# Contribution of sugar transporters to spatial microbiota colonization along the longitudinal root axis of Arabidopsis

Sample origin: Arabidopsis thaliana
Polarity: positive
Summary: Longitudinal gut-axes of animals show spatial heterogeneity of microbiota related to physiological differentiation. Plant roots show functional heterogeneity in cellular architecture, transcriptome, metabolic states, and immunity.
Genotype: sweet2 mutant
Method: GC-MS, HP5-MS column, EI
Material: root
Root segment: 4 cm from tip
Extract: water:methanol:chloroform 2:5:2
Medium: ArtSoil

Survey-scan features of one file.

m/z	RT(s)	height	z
415.1	1038	6.6e3	1
503.2	1038	4.1e3	-
324.9	1038	3.9e3	-
475.0	1038	2.2e3	1
145.0	1038	2.1e3	-
460.9	1038	2.0e3	1
403.0	1038	2.0e3	1
193.0	1038	1.7e3	-
505.1	1038	1.5e3	1
248.9	1038	1.4e3	-
371.0	1038	1.3e3	1
284.1	1040	4.9e3	1
70.0	1040	2.9e3	-
152.1	1040	1.8e3	-
123.0	1040	1.6e3	-
331.0	1042	1.4e3	-
361.1	1042	1.3e3	-
218.1	1043	6.4e3	1
118.0	1043	1.4e3	-
117.0	1043	7.7e3	-
116.0	1043	3.0e3	-
161.0	1043	2.1e3	-
101.0	1043	1.5e3	-
71.1	1045	4.2e3	-
85.1	1045	3.7e3	-
113.0	1045	1.5e3	-
83.0	1045	1.3e3	-
99.0	1046	1.4e3	-
98.0	1054	1.6e3	-
319.1	1057	1.5e3	-
290.1	1057	3.4e3	-
205.0	1057	1.4e3	-
291.1	1057	1.3e3	-
221.0	1061	3.9e3	1
295.0	1061	1.6e3	-
203.0	1066	1.4e3	-
204.0	1068	3.4e3	-
315.1	1069	6.4e3	1
217.1	1069	5.4e3	-
218.1	1069	1.7e3	-
299.0	1070	6.3e3	1
357.1	1070	1.9e3	1
247.1	1070	1.6e3	-
157.0	1070	1.3e3	-
160.0	1070	1.3e3	-
387.2	1070	4.4e3	1
203.0	1071	1.3e3	-
88.9	1074	1.3e3	-
161.0	1074	2.3e3	-
218.0	1074	1.8e3	-
247.1	1075	5.2e3	1
157.0	1075	2.8e3	-
189.0	1075	1.1e3	-
217.1	1075	6.1e3	-
160.0	1075	4.6e3	-
315.1	1075	4.5e3	-
129.0	1075	4.5e3	-
204.0	1075	2.5e3	-
130.0	1075	2.1e3	-
331.1	1075	1.9e3	-
101.0	1075	1.8e3	-
116.0	1075	1.8e3	-
316.0	1075	1.6e3	-
230.0	1075	1.4e3	-
357.1	1075	4.6e3	1
314.1	1075	1.8e3	-
471.1	1075	1.8e3	1
203.0	1075	1.4e3	-
83.0	1080	1.5e3	-
61.0	1081	1.5e3	-
284.1	1081	1.3e3	-
129.0	1081	3.4e3	-
97.0	1081	1.7e3	-
185.1	1081	1.6e3	1
116.0	1081	1.4e3	-
340.2	1081	1.2e3	-
98.0	1081	1.2e3	-
285.2	1081	3.6e3	1
267.1	1081	2.2e3	-
245.0	1081	1.5e3	1
241.1	1081	1.3e3	-
429.1	1082	2.2e3	-
247.0	1083	1.2e3	1
299.0	1083	3.1e3	1
387.1	1083	2.9e3	1
315.0	1083	1.5e3	-
99.0	1085	1.6e3	-
71.1	1085	3.8e3	-
85.1	1085	3.2e3	-
113.0	1085	1.5e3	-
83.0	1085	1.5e3	-
155.0	1085	1.5e3	-
70.0	1086	1.6e3	-
292.1	1090	1.6e3	-
219.0	1090	1.5e3	1
204.0	1091	3.9e3	-
305.0	1091	1.4e3	-
239.1	1092	4.0e3	-
240.1	1092	1.3e3	-
208.0	1094	9.0e3	-
280.1	1094	2.0e3	-
563.1	1094	1.2e3	-
415.0	1094	1.0e4	1
401.0	1094	9.1e3	1
369.1	1094	8.6e3	1
327.0	1094	7.9e3	1
265.0	1094	6.0e3	1
209.0	1094	5.3e3	1
279.0	1094	3.8e3	-
399.0	1094	3.8e3	1
475.0	1094	3.2e3	1
417.0	1094	3.2e3	1
461.0	1094	3.1e3	1
489.1	1094	3.1e3	1
87.0	1094	2.7e3	-
193.0	1094	2.6e3	-
535.0	1094	2.0e3	1
248.9	1094	1.8e3	1
189.0	1094	1.3e3	-
162.9	1094	1.2e3	-
191.0	1094	7.9e3	-
205.1	1094	6.3e3	-
325.0	1094	6.2e3	1
145.0	1094	3.3e3	-
339.0	1094	3.0e3	-
459.0	1094	2.3e3	1
192.0	1094	2.1e3	-
413.0	1094	2.0e3	-
206.0	1094	1.9e3	-
250.9	1094	1.9e3	-
219.0	1094	1.8e3	-
176.9	1094	1.5e3	-
384.9	1094	1.4e3	-
322.9	1094	1.3e3	-
339.9	1094	1.3e3	-
353.0	1094	1.3e3	-
477.0	1094	1.2e3	1
533.0	1095	1.2e3	1
331.1	1095	3.7e3	-
319.1	1095	1.8e3	-
218.0	1095	1.7e3	-
421.2	1095	1.6e3	1
259.0	1095	1.6e3	-
262.1	1095	1.4e3	-
217.1	1095	6.0e3	-
305.1	1095	1.7e3	1
332.1	1095	1.5e3	-
204.0	1095	2.5e3	-
307.1	1095	1.9e3	-
117.0	1102	4.2e3	-
369.3	1102	3.8e3	1
132.0	1102	2.6e3	-
145.0	1102	1.5e3	-
116.0	1103	1.2e3	-
307.1	1105	1.2e3	1
87.0	1105	1.4e3	-
113.0	1109	1.2e3	-
331.0	1111	1.6e3	-
197.0	1111	2.2e3	1
315.1	1113	5.6e3	1
389.1	1113	1.7e3	1
318.1	1113	7.9e3	1
299.0	1113	4.8e3	1
387.1	1113	2.4e3	1
201.0	1115	1.1e3	-
221.0	1118	3.4e3	1
295.0	1118	1.7e3	1
204.0	1119	3.2e3	-
218.0	1120	1.2e3	-
129.0	1123	3.3e3	-
71.1	1123	2.7e3	-
113.0	1123	1.2e3	-
85.1	1123	2.7e3	-
201.0	1123	1.6e3	-
83.0	1123	1.2e3	-
99.0	1123	1.2e3	-
318.1	1125	2.0e3	-
205.0	1126	1.4e3	-
430.2	1126	1.3e3	1
360.1	1126	1.2e3	-
165.0	1133	1.5e3	-
211.1	1136	1.4e3	-
204.1	1137	3.9e3	-
361.1	1137	2.1e3	1
130.0	1140	2.0e3	-
218.1	1141	1.4e3	-
366.1	1141	1.2e3	-
157.0	1142	1.3e3	-
363.2	1142	2.8e3	1
245.0	1142	1.4e3	-
217.1	1142	6.4e3	-
273.1	1142	2.9e3	1
218.0	1142	2.2e3	-
231.0	1142	1.5e3	-
319.1	1142	1.3e3	-
189.0	1143	1.3e3	-
117.0	1144	5.4e3	-
116.0	1144	2.0e3	-
161.0	1144	1.3e3	-
100.9	1144	1.5e3	-
